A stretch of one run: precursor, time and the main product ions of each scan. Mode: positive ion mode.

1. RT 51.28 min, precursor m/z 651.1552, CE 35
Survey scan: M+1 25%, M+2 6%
|| Mass || height ||
|| 271.087 || 100 ||
|| 519.068 || 60 ||
|| 565.071 || 5 ||
|| 433.114 || 5 ||
|| 475.175 || 3 ||

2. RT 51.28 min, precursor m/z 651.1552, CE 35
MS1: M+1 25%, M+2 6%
|| Mass || height ||
|| 271.073 || 100 ||
|| 272.078 || 69 ||
|| 520.156 || 67 ||
|| 519.091 || 35 ||
|| 566.131 || 7 ||
|| 634.291 || 5 ||
|| 434.153 || 4 ||
|| 476.229 || 4 ||
|| 433.067 || 3 ||

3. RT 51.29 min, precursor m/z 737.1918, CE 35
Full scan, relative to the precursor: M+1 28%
|| Mass || height ||
|| 271.083 || 100 ||
|| 519.051 || 70 ||
|| 605.054 || 10 ||
|| 489.134 || 8 ||
|| 651.120 || 4 ||

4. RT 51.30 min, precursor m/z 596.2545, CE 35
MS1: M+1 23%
|| Mass || height ||
|| 578.263 || 100 ||
|| 302.078 || 74 ||
|| 424.740 || 52 ||
|| 389.128 || 50 ||
|| 487.973 || 45 ||
|| 301.133 || 42 ||
|| 272.078 || 30 ||
|| 476.053 || 28 ||
|| 348.303 || 27 ||
|| 521.784 || 25 ||
|| 230.837 || 25 ||
|| 342.131 || 22 ||
|| 566.371 || 22 ||
|| 532.208 || 22 ||
|| 283.326 || 19 ||
|| 311.203 || 18 ||
|| 255.891 || 17 ||
|| 459.970 || 16 ||

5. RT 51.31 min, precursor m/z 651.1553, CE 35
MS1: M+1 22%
|| Mass || height ||
|| 271.073 || 100 ||
|| 519.113 || 58 ||
|| 564.974 || 5 ||
|| 433.066 || 5 ||

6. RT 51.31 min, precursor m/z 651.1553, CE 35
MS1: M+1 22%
|| Mass || height ||
|| 271.074 || 100 ||
|| 520.113 || 78 ||
|| 272.082 || 76 ||
|| 519.075 || 32 ||
|| 566.136 || 9 ||
|| 434.162 || 7 ||
|| 476.154 || 4 ||
|| 634.260 || 3 ||
|| 433.014 || 3 ||

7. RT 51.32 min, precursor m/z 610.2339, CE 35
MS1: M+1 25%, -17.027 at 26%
|| Mass || height ||
|| 309.212 || 100 ||
|| 539.068 || 35 ||
|| 556.573 || 31 ||
|| 521.076 || 23 ||
|| 557.221 || 17 ||
|| 592.219 || 11 ||
|| 575.039 || 11 ||
|| 290.943 || 11 ||
|| 538.398 || 10 ||
|| 345.163 || 8 ||
|| 327.033 || 7 ||
|| 431.023 || 6 ||
|| 574.355 || 4 ||
|| 593.129 || 4 ||
|| 357.153 || 4 ||
|| 591.096 || 4 ||

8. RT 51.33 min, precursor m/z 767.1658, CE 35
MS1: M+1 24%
|| Mass || height ||
|| 635.100 || 100 ||
|| 301.100 || 86 ||
|| 549.125 || 26 ||
|| 591.100 || 9 ||
|| 681.102 || 7 ||
|| 258.112 || 3 ||
|| 433.145 || 3 ||
|| 286.140 || 3 ||
|| 749.228 || 3 ||

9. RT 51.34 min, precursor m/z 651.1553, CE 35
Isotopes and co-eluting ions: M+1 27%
|| Mass || height ||
|| 271.067 || 100 ||
|| 519.083 || 61 ||
|| 565.017 || 6 ||
|| 433.093 || 5 ||

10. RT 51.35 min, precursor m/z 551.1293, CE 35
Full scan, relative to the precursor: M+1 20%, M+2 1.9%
|| Mass || height ||
|| 302.127 || 100 ||
|| 301.124 || 81 ||
|| 303.157 || 57 ||
|| 465.049 || 26 ||
|| 464.124 || 23 ||
|| 463.297 || 10 ||
|| 505.968 || 8 ||
|| 507.130 || 6 ||
|| 533.052 || 5 ||

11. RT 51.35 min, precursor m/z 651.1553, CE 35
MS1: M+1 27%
|| Mass || height ||
|| 271.060 || 100 ||
|| 272.078 || 58 ||
|| 520.060 || 57 ||
|| 519.134 || 39 ||
|| 566.115 || 6 ||
|| 434.045 || 4 ||
|| 433.101 || 4 ||
|| 565.006 || 3 ||
|| 476.148 || 3 ||
|| 634.185 || 3 ||

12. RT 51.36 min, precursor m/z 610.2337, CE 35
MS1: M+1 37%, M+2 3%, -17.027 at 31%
|| Mass || height ||
|| 309.062 || 100 ||
|| 538.924 || 36 ||
|| 557.021 || 30 ||
|| 521.196 || 12 ||
|| 575.091 || 12 ||
|| 291.007 || 10 ||
|| 345.113 || 9 ||
|| 592.420 || 8 ||
|| 556.209 || 7 ||
|| 326.988 || 5 ||
|| 520.441 || 4 ||

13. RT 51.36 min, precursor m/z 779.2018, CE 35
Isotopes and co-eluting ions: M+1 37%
|| Mass || height ||
|| 519.108 || 100 ||
|| 271.059 || 86 ||
|| 433.133 || 9 ||
|| 531.142 || 6 ||
|| 475.164 || 3 ||
|| 693.028 || 3 ||

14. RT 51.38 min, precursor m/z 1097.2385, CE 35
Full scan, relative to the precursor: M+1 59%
|| Mass || height ||
|| 1053.387 || 100 ||
|| 947.521 || 50 ||
|| 1011.853 || 45 ||
|| 848.217 || 44 ||
|| 1079.356 || 44 ||
|| 615.218 || 41 ||
|| 1078.617 || 29 ||
|| 935.555 || 24 ||
|| 702.262 || 23 ||
|| 835.068 || 23 ||
|| 600.042 || 20 ||
|| 582.158 || 18 ||
|| 921.530 || 16 ||

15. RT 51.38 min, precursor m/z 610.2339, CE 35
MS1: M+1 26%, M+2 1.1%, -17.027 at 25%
|| Mass || height ||
|| 309.019 || 100 ||
|| 556.873 || 35 ||
|| 539.010 || 34 ||
|| 521.206 || 15 ||
|| 575.138 || 11 ||
|| 345.076 || 10 ||
|| 290.992 || 9 ||
|| 538.319 || 8 ||
|| 556.168 || 8 ||
|| 592.277 || 7 ||
|| 327.126 || 6 ||
|| 574.223 || 4 ||
|| 431.046 || 3 ||
|| 591.163 || 3 ||

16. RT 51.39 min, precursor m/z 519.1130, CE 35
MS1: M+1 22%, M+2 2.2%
|| Mass || height ||
|| 271.019 || 100 ||
|| 433.011 || 7 ||

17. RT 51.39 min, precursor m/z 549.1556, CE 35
|| Mass || height ||
|| 301.060 || 100 ||
|| 463.053 || 23 ||
|| 505.134 || 5 ||

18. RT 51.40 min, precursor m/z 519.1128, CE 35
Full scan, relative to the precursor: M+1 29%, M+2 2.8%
|| Mass || height ||
|| 271.026 || 100 ||
|| 433.113 || 7 ||

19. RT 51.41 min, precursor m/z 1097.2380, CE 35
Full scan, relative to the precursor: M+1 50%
|| Mass || height ||
|| 1042.711 || 100 ||
|| 1053.465 || 91 ||
|| 579.483 || 74 ||
|| 1078.351 || 72 ||
|| 847.052 || 68 ||
|| 402.818 || 47 ||
|| 542.214 || 44 ||
|| 583.132 || 42 ||
|| 836.581 || 42 ||
|| 935.466 || 29 ||
|| 659.504 || 28 ||
|| 805.163 || 21 ||
|| 670.573 || 20 ||
|| 819.405 || 18 ||
|| 635.608 || 15 ||
|| 431.361 || 14 ||
|| 937.277 || 14 ||
|| 921.406 || 12 ||

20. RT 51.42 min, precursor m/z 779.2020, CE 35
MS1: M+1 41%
|| Mass || height ||
|| 519.091 || 100 ||
|| 271.152 || 93 ||
|| 433.060 || 10 ||
|| 531.190 || 5 ||
|| 475.195 || 4 ||

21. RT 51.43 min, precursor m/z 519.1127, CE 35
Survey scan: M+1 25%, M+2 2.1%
|| Mass || height ||
|| 271.013 || 100 ||
|| 433.069 || 6 ||

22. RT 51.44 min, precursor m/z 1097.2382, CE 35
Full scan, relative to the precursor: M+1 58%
|| Mass || height ||
|| 1053.778 || 100 ||
|| 1052.900 || 65 ||
|| 1079.056 || 52 ||
|| 1067.845 || 49 ||
|| 920.842 || 30 ||
|| 965.488 || 27 ||
|| 600.072 || 18 ||
|| 847.151 || 18 ||
|| 817.399 || 18 ||
|| 880.446 || 17 ||
|| 485.458 || 13 ||
|| 849.127 || 13 ||
|| 601.142 || 12 ||
|| 612.065 || 11 ||
|| 1011.347 || 9 ||
|| 935.102 || 9 ||
|| 642.234 || 5 ||

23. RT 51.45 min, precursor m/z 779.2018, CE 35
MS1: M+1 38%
|| Mass || height ||
|| 519.089 || 100 ||
|| 271.148 || 94 ||
|| 432.987 || 9 ||
|| 531.114 || 5 ||
|| 693.127 || 4 ||
|| 475.196 || 3 ||

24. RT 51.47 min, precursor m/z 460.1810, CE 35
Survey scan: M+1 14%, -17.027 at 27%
|| Mass || height ||
|| 219.132 || 100 ||
|| 406.922 || 92 ||
|| 195.032 || 86 ||
|| 261.000 || 76 ||
|| 303.098 || 37 ||
|| 425.089 || 20 ||
|| 388.932 || 17 ||
|| 424.367 || 10 ||
|| 285.122 || 10 ||
|| 237.005 || 10 ||
|| 167.018 || 8 ||
|| 266.119 || 6 ||
|| 188.947 || 6 ||
|| 162.937 || 5 ||
|| 178.038 || 4 ||
|| 248.032 || 4 ||
|| 191.060 || 4 ||

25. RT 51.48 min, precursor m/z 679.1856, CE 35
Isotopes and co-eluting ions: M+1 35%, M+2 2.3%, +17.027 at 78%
|| Mass || height ||
|| 271.083 || 100 ||
|| 661.432 || 15 ||
|| 593.179 || 12 ||
|| 635.050 || 6 ||
|| 660.579 || 5 ||
|| 519.062 || 5 ||
|| 647.292 || 4 ||

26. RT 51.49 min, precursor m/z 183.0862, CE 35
|| Mass || height ||
|| 165.001 || 100 ||
|| 147.062 || 58 ||
|| 128.980 || 9 ||
|| 141.852 || 5 ||
|| 68.957 || 4 ||
|| 110.997 || 3 ||

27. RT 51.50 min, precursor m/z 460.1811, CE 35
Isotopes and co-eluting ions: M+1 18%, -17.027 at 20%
|| Mass || height ||
|| 218.979 || 100 ||
|| 195.021 || 76 ||
|| 407.089 || 76 ||
|| 261.174 || 73 ||
|| 303.172 || 38 ||
|| 425.050 || 25 ||
|| 442.828 || 22 ||
|| 389.012 || 13 ||
|| 406.289 || 13 ||
|| 285.201 || 9 ||
|| 237.071 || 9 ||
|| 167.006 || 7 ||
|| 424.035 || 6 ||
|| 442.128 || 5 ||
|| 191.072 || 5 ||
|| 189.092 || 4 ||
|| 441.372 || 4 ||
|| 320.824 || 4 ||

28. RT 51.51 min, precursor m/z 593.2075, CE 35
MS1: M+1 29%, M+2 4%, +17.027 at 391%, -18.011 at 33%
|| Mass || height ||
|| 575.223 || 100 ||
|| 305.146 || 78 ||
|| 425.072 || 77 ||
|| 367.009 || 35 ||
|| 385.207 || 31 ||
|| 469.067 || 26 ||
|| 486.955 || 21 ||
|| 289.125 || 20 ||
|| 555.634 || 15 ||
|| 451.201 || 15 ||
|| 562.981 || 14 ||
|| 549.184 || 14 ||
|| 557.241 || 13 ||
|| 425.959 || 13 ||
|| 287.161 || 12 ||
|| 367.840 || 9 ||
|| 309.229 || 9 ||
|| 573.134 || 9 ||

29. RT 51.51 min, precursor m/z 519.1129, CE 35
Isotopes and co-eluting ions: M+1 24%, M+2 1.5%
|| Mass || height ||
|| 272.041 || 100 ||
|| 271.115 || 67 ||
|| 434.126 || 5 ||

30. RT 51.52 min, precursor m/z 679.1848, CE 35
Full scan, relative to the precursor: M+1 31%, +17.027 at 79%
|| Mass || height ||
|| 271.117 || 100 ||
|| 661.147 || 30 ||
|| 593.046 || 13 ||
|| 519.158 || 6 ||
|| 647.403 || 4 ||
|| 646.687 || 4 ||
|| 635.209 || 3 ||

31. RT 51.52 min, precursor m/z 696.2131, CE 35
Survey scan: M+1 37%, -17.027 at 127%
|| Mass || height ||
|| 570.923 || 100 ||
|| 678.388 || 73 ||
|| 395.048 || 71 ||
|| 502.812 || 69 ||
|| 315.095 || 67 ||
|| 677.245 || 27 ||
|| 316.113 || 22 ||
|| 301.205 || 18 ||
|| 569.997 || 15 ||
|| 477.238 || 13 ||
|| 660.982 || 11 ||
|| 359.156 || 9 ||
|| 237.086 || 8 ||
|| 377.029 || 7 ||
|| 502.207 || 7 ||
|| 553.312 || 7 ||
|| 663.088 || 7 ||
|| 485.198 || 6 ||

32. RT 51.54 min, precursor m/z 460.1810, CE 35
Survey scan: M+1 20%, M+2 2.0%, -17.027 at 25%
|| Mass || height ||
|| 218.990 || 100 ||
|| 195.056 || 92 ||
|| 406.922 || 69 ||
|| 261.140 || 68 ||
|| 303.137 || 37 ||
|| 442.530 || 31 ||
|| 424.939 || 24 ||
|| 388.878 || 15 ||
|| 191.028 || 10 ||
|| 166.997 || 9 ||
|| 237.045 || 8 ||
|| 189.132 || 8 ||
|| 285.012 || 7 ||
|| 178.008 || 5 ||
|| 443.440 || 4 ||
|| 231.138 || 4 ||
|| 163.046 || 4 ||
|| 405.165 || 3 ||

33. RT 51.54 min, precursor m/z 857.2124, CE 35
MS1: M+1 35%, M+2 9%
|| Mass || height ||
|| 519.062 || 100 ||
|| 270.994 || 62 ||
|| 433.166 || 8 ||
|| 651.095 || 6 ||
|| 609.108 || 5 ||
|| 321.225 || 4 ||
|| 475.097 || 3 ||

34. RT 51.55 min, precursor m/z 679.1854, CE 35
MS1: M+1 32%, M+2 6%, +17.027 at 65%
|| Mass || height ||
|| 271.033 || 100 ||
|| 661.215 || 30 ||
|| 593.178 || 17 ||
|| 635.115 || 8 ||
|| 647.332 || 6 ||
|| 629.321 || 5 ||
|| 646.690 || 5 ||
|| 287.241 || 4 ||
|| 519.220 || 4 ||
|| 643.425 || 4 ||
|| 660.547 || 4 ||
|| 375.250 || 4 ||

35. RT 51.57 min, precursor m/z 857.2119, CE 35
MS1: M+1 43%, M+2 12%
|| Mass || height ||
|| 519.137 || 100 ||
|| 271.031 || 67 ||
|| 651.118 || 8 ||
|| 433.096 || 8 ||
|| 321.222 || 5 ||
|| 609.147 || 5 ||
|| 770.958 || 4 ||

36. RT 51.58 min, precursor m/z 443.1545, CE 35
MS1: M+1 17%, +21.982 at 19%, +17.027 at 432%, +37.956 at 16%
|| Mass || height ||
|| 425.177 || 100 ||
|| 205.072 || 61 ||
|| 399.320 || 47 ||
|| 297.060 || 35 ||
|| 369.831 || 24 ||
|| 415.236 || 24 ||
|| 285.258 || 15 ||
|| 281.097 || 11 ||
|| 327.263 || 10 ||
|| 383.443 || 9 ||
|| 134.141 || 8 ||
|| 320.998 || 7 ||
|| 169.070 || 7 ||
|| 283.219 || 7 ||
|| 331.113 || 6 ||
|| 279.341 || 6 ||
|| 405.763 || 6 ||
|| 357.117 || 6 ||

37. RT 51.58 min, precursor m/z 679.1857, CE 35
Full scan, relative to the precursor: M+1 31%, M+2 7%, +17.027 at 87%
|| Mass || height ||
|| 301.090 || 100 ||
|| 549.057 || 52 ||
|| 286.164 || 11 ||
|| 595.168 || 6 ||
|| 463.131 || 4 ||
|| 662.213 || 4 ||
|| 505.154 || 4 ||

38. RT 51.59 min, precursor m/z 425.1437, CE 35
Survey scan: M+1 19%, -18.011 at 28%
|| Mass || height ||
|| 407.211 || 100 ||
|| 406.350 || 58 ||
|| 254.027 || 19 ||
|| 392.068 || 17 ||
|| 351.224 || 13 ||
|| 365.235 || 13 ||
|| 378.789 || 12 ||
|| 315.101 || 12 ||
|| 221.034 || 11 ||
|| 325.259 || 11 ||
|| 388.333 || 11 ||
|| 413.272 || 11 ||
|| 198.831 || 11 ||
|| 394.752 || 10 ||
|| 311.299 || 10 ||
|| 227.076 || 10 ||
|| 415.867 || 10 ||
|| 367.096 || 10 ||

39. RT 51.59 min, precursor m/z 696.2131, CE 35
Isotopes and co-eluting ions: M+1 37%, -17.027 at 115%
|| Mass || height ||
|| 570.847 || 100 ||
|| 678.208 || 85 ||
|| 502.691 || 68 ||
|| 315.130 || 51 ||
|| 395.184 || 41 ||
|| 316.143 || 35 ||
|| 677.126 || 27 ||
|| 477.104 || 16 ||
|| 660.319 || 14 ||
|| 394.425 || 14 ||
|| 237.020 || 10 ||
|| 359.082 || 9 ||
|| 569.850 || 9 ||
|| 301.261 || 9 ||
|| 478.151 || 9 ||
|| 678.973 || 8 ||
|| 255.170 || 8 ||
|| 485.250 || 8 ||

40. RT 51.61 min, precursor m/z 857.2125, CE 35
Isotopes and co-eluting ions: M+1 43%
|| Mass || height ||
|| 519.099 || 100 ||
|| 271.112 || 65 ||
|| 651.178 || 8 ||
|| 433.021 || 7 ||
|| 321.209 || 5 ||
|| 703.130 || 4 ||
|| 609.159 || 4 ||
|| 771.066 || 3 ||

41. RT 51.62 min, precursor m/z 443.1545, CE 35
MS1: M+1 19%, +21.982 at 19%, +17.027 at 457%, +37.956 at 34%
|| Mass || height ||
|| 425.276 || 100 ||
|| 399.212 || 57 ||
|| 204.988 || 37 ||
|| 297.094 || 28 ||
|| 407.371 || 16 ||
|| 426.136 || 16 ||
|| 424.330 || 15 ||
|| 317.113 || 14 ||
|| 414.998 || 13 ||
|| 195.182 || 13 ||
|| 280.979 || 12 ||
|| 397.332 || 11 ||
|| 237.177 || 11 ||
|| 416.159 || 10 ||
|| 240.794 || 8 ||
|| 287.241 || 7 ||
|| 146.858 || 6 ||
|| 220.866 || 6 ||

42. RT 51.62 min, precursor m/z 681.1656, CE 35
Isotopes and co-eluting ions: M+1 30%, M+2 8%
|| Mass || height ||
|| 301.120 || 100 ||
|| 549.109 || 44 ||
|| 286.152 || 9 ||
|| 595.183 || 5 ||
|| 463.168 || 4 ||
|| 662.303 || 3 ||

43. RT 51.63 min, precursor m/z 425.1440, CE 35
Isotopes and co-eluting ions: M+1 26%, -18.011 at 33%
|| Mass || height ||
|| 407.308 || 100 ||
|| 406.383 || 56 ||
|| 396.972 || 35 ||
|| 395.300 || 27 ||
|| 384.051 || 27 ||
|| 284.894 || 25 ||
|| 389.230 || 23 ||
|| 351.229 || 22 ||
|| 365.415 || 15 ||
|| 367.370 || 14 ||
|| 259.055 || 14 ||
|| 338.210 || 12 ||
|| 193.185 || 11 ||
|| 315.234 || 11 ||
|| 272.061 || 11 ||
|| 175.096 || 10 ||
|| 351.982 || 10 ||
|| 362.270 || 9 ||

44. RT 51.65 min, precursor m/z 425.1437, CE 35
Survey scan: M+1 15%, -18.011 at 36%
|| Mass || height ||
|| 205.007 || 100 ||
|| 407.280 || 90 ||
|| 406.287 || 61 ||
|| 367.267 || 45 ||
|| 382.221 || 34 ||
|| 408.150 || 30 ||
|| 389.247 || 29 ||
|| 397.288 || 26 ||
|| 224.903 || 26 ||
|| 243.303 || 26 ||
|| 218.838 || 25 ||
|| 282.818 || 23 ||
|| 253.160 || 17 ||
|| 338.073 || 17 ||
|| 369.171 || 15 ||
|| 340.396 || 15 ||
|| 379.302 || 15 ||
|| 395.488 || 15 ||

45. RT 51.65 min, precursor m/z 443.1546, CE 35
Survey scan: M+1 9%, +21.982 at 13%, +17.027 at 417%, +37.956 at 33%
|| Mass || height ||
|| 425.139 || 100 ||
|| 399.219 || 80 ||
|| 205.083 || 42 ||
|| 407.076 || 25 ||
|| 297.312 || 25 ||
|| 385.446 || 13 ||
|| 221.167 || 11 ||
|| 357.263 || 9 ||
|| 425.782 || 9 ||
|| 378.200 || 9 ||
|| 397.382 || 9 ||
|| 415.396 || 9 ||
|| 303.219 || 8 ||
|| 147.057 || 8 ||
|| 363.180 || 8 ||
|| 273.236 || 8 ||
|| 318.133 || 8 ||
|| 293.094 || 7 ||

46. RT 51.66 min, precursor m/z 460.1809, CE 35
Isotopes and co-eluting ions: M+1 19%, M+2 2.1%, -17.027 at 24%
|| Mass || height ||
|| 407.960 || 100 ||
|| 220.010 || 72 ||
|| 262.123 || 69 ||
|| 196.065 || 62 ||
|| 219.077 || 55 ||
|| 195.074 || 48 ||
|| 304.183 || 38 ||
|| 261.072 || 34 ||
|| 443.344 || 29 ||
|| 426.051 || 22 ||
|| 303.242 || 17 ||
|| 407.288 || 17 ||
|| 443.995 || 15 ||
|| 425.208 || 14 ||
|| 238.089 || 10 ||
|| 286.148 || 9 ||
|| 442.667 || 9 ||
|| 390.262 || 8 ||

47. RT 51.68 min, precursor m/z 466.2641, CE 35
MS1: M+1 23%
|| Mass || height ||
|| 422.262 || 100 ||
|| 294.978 || 87 ||
|| 259.153 || 15 ||
|| 241.087 || 11 ||
|| 447.938 || 10 ||
|| 380.128 || 9 ||
|| 421.252 || 8 ||
|| 268.902 || 8 ||
|| 137.016 || 7 ||
|| 449.442 || 7 ||
|| 233.152 || 6 ||
|| 330.136 || 5 ||
|| 457.248 || 5 ||
|| 312.872 || 5 ||
|| 317.009 || 4 ||
|| 287.230 || 4 ||
|| 431.216 || 4 ||
|| 398.237 || 3 ||

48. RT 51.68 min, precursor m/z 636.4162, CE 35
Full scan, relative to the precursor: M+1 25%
|| Mass || height ||
|| 618.321 || 100 ||
|| 619.244 || 77 ||
|| 234.943 || 21 ||
|| 600.179 || 18 ||
|| 309.328 || 17 ||
|| 278.879 || 14 ||
|| 221.061 || 12 ||
|| 271.182 || 12 ||
|| 190.944 || 11 ||
|| 366.996 || 11 ||
|| 455.027 || 10 ||
|| 265.198 || 10 ||
|| 410.796 || 9 ||
|| 323.031 || 8 ||
|| 517.245 || 7 ||
|| 569.991 || 6 ||
|| 301.185 || 6 ||
|| 353.057 || 5 ||

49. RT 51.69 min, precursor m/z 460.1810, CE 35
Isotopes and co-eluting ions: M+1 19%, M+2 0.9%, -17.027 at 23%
|| Mass || height ||
|| 408.071 || 100 ||
|| 220.064 || 80 ||
|| 195.184 || 80 ||
|| 262.138 || 70 ||
|| 219.067 || 68 ||
|| 196.140 || 66 ||
|| 443.148 || 48 ||
|| 304.117 || 48 ||
|| 407.375 || 41 ||
|| 261.121 || 32 ||
|| 444.070 || 24 ||
|| 426.058 || 22 ||
|| 303.020 || 20 ||
|| 390.214 || 14 ||
|| 425.400 || 14 ||
|| 286.267 || 10 ||
|| 238.111 || 9 ||
|| 167.104 || 8 ||

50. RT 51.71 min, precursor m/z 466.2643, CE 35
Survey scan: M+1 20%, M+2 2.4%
|| Mass || height ||
|| 294.922 || 100 ||
|| 422.230 || 71 ||
|| 258.848 || 57 ||
|| 421.215 || 22 ||
|| 330.085 || 12 ||
|| 257.846 || 11 ||
|| 449.089 || 11 ||
|| 317.087 || 10 ||
|| 448.156 || 10 ||
|| 136.999 || 10 ||
|| 269.053 || 8 ||
|| 277.026 || 8 ||
|| 404.041 || 6 ||
|| 431.039 || 5 ||
|| 312.148 || 4 ||
|| 380.210 || 4 ||
|| 233.094 || 3 ||
|| 223.006 || 3 ||

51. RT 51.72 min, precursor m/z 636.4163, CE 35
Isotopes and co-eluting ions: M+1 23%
|| Mass || height ||
|| 619.165 || 100 ||
|| 618.231 || 65 ||
|| 309.323 || 22 ||
|| 190.924 || 17 ||
|| 517.211 || 15 ||
|| 322.871 || 14 ||
|| 410.939 || 12 ||
|| 265.008 || 12 ||
|| 221.155 || 12 ||
|| 278.972 || 11 ||
|| 366.935 || 11 ||
|| 600.243 || 10 ||
|| 473.233 || 10 ||
|| 234.815 || 9 ||
|| 272.112 || 8 ||
|| 513.113 || 7 ||
|| 583.244 || 6 ||
|| 454.815 || 6 ||

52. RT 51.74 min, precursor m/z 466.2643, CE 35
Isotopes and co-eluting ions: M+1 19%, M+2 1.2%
|| Mass || height ||
|| 294.841 || 100 ||
|| 258.845 || 44 ||
|| 422.148 || 34 ||
|| 257.966 || 13 ||
|| 330.053 || 12 ||
|| 421.477 || 10 ||
|| 240.973 || 8 ||
|| 317.168 || 8 ||
|| 448.316 || 7 ||
|| 312.736 || 7 ||
|| 277.079 || 6 ||
|| 380.149 || 5 ||
|| 287.290 || 5 ||
|| 449.285 || 5 ||
|| 430.982 || 4 ||
|| 251.207 || 4 ||
|| 187.118 || 4 ||
|| 136.960 || 4 ||

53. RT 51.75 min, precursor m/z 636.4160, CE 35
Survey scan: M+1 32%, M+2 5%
|| Mass || height ||
|| 618.301 || 100 ||
|| 619.172 || 100 ||
|| 309.028 || 19 ||
|| 410.998 || 18 ||
|| 322.840 || 16 ||
|| 278.838 || 14 ||
|| 234.819 || 14 ||
|| 617.601 || 13 ||
|| 498.807 || 13 ||
|| 473.090 || 12 ||
|| 367.148 || 11 ||
|| 517.434 || 11 ||
|| 272.135 || 11 ||
|| 353.029 || 11 ||
|| 271.113 || 10 ||
|| 265.085 || 9 ||
|| 592.289 || 9 ||
|| 583.414 || 8 ||

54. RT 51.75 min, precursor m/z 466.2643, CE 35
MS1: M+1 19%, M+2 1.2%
|| Mass || height ||
|| 449.308 || 100 ||
|| 294.849 || 87 ||
|| 296.023 || 77 ||
|| 305.074 || 61 ||
|| 258.777 || 55 ||
|| 423.327 || 43 ||
|| 420.714 || 40 ||
|| 259.925 || 27 ||
|| 201.232 || 25 ||
|| 203.134 || 22 ||
|| 431.318 || 21 ||
|| 159.151 || 15 ||
|| 439.687 || 14 ||
|| 409.302 || 14 ||
|| 288.173 || 13 ||
|| 313.371 || 11 ||
|| 287.102 || 10 ||
|| 381.301 || 9 ||

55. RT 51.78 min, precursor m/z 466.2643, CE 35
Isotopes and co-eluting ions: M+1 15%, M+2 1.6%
|| Mass || height ||
|| 296.002 || 100 ||
|| 295.090 || 99 ||
|| 449.246 || 95 ||
|| 305.168 || 67 ||
|| 201.143 || 54 ||
|| 420.518 || 53 ||
|| 423.217 || 50 ||
|| 259.707 || 49 ||
|| 203.160 || 49 ||
|| 421.220 || 31 ||
|| 440.505 || 24 ||
|| 431.258 || 23 ||
|| 257.764 || 22 ||
|| 312.978 || 15 ||
|| 138.009 || 15 ||
|| 323.307 || 14 ||
|| 381.108 || 13 ||
|| 330.185 || 12 ||

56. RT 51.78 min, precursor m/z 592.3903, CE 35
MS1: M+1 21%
|| Mass || height ||
|| 381.114 || 100 ||
|| 341.074 || 79 ||
|| 297.237 || 66 ||
|| 337.025 || 65 ||
|| 279.011 || 42 ||
|| 323.034 || 37 ||
|| 574.312 || 25 ||
|| 234.943 || 23 ||
|| 398.299 || 15 ||
|| 190.932 || 11 ||
|| 239.126 || 9 ||
|| 209.176 || 9 ||
|| 195.141 || 8 ||
|| 354.087 || 6 ||
|| 338.958 || 6 ||
|| 425.128 || 6 ||
|| 265.133 || 6 ||
|| 530.399 || 5 ||

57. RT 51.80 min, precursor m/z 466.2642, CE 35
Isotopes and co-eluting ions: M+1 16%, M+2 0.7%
|| Mass || height ||
|| 449.168 || 100 ||
|| 294.824 || 97 ||
|| 295.916 || 88 ||
|| 420.761 || 86 ||
|| 258.996 || 59 ||
|| 201.071 || 49 ||
|| 305.262 || 45 ||
|| 440.537 || 42 ||
|| 203.196 || 35 ||
|| 259.806 || 35 ||
|| 258.322 || 28 ||
|| 423.302 || 24 ||
|| 431.351 || 24 ||
|| 409.286 || 19 ||
|| 251.115 || 16 ||
|| 318.073 || 15 ||
|| 323.393 || 15 ||
|| 287.241 || 15 ||

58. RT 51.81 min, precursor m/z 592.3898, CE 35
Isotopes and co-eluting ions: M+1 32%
|| Mass || height ||
|| 380.944 || 100 ||
|| 337.092 || 66 ||
|| 341.242 || 65 ||
|| 297.204 || 64 ||
|| 323.028 || 49 ||
|| 278.866 || 41 ||
|| 574.418 || 22 ||
|| 239.076 || 21 ||
|| 234.920 || 16 ||
|| 191.029 || 13 ||
|| 292.939 || 12 ||
|| 354.164 || 8 ||
|| 385.266 || 8 ||
|| 283.146 || 7 ||
|| 253.128 || 7 ||
|| 195.161 || 7 ||
|| 176.940 || 5 ||
|| 398.203 || 5 ||

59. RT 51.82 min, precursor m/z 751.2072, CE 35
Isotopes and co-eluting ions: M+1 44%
|| Mass || height ||
|| 519.101 || 100 ||
|| 271.063 || 61 ||
|| 433.128 || 7 ||
|| 503.126 || 5 ||
|| 733.229 || 5 ||
|| 665.085 || 4 ||
|| 474.994 || 3 ||

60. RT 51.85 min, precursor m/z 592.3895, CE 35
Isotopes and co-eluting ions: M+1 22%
|| Mass || height ||
|| 337.013 || 100 ||
|| 297.070 || 88 ||
|| 380.972 || 66 ||
|| 341.115 || 61 ||
|| 278.918 || 58 ||
|| 323.141 || 55 ||
|| 239.144 || 23 ||
|| 574.362 || 21 ||
|| 234.800 || 18 ||
|| 354.108 || 18 ||
|| 380.350 || 16 ||
|| 253.021 || 15 ||
|| 190.882 || 14 ||
|| 322.364 || 14 ||
|| 221.088 || 14 ||
|| 176.791 || 10 ||
|| 292.845 || 10 ||
|| 265.027 || 10 ||

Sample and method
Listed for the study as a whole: Petroselinum crispum, blank sample
Mass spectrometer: LTQ-FT (Thermo Fisher Scientific)
Sample: organism: Petroselinum crispum; tissue: shoot; treatment: greenhouse grown, 15N labeled; cultivar: Paramount
Data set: LC-MS analysis of parsley
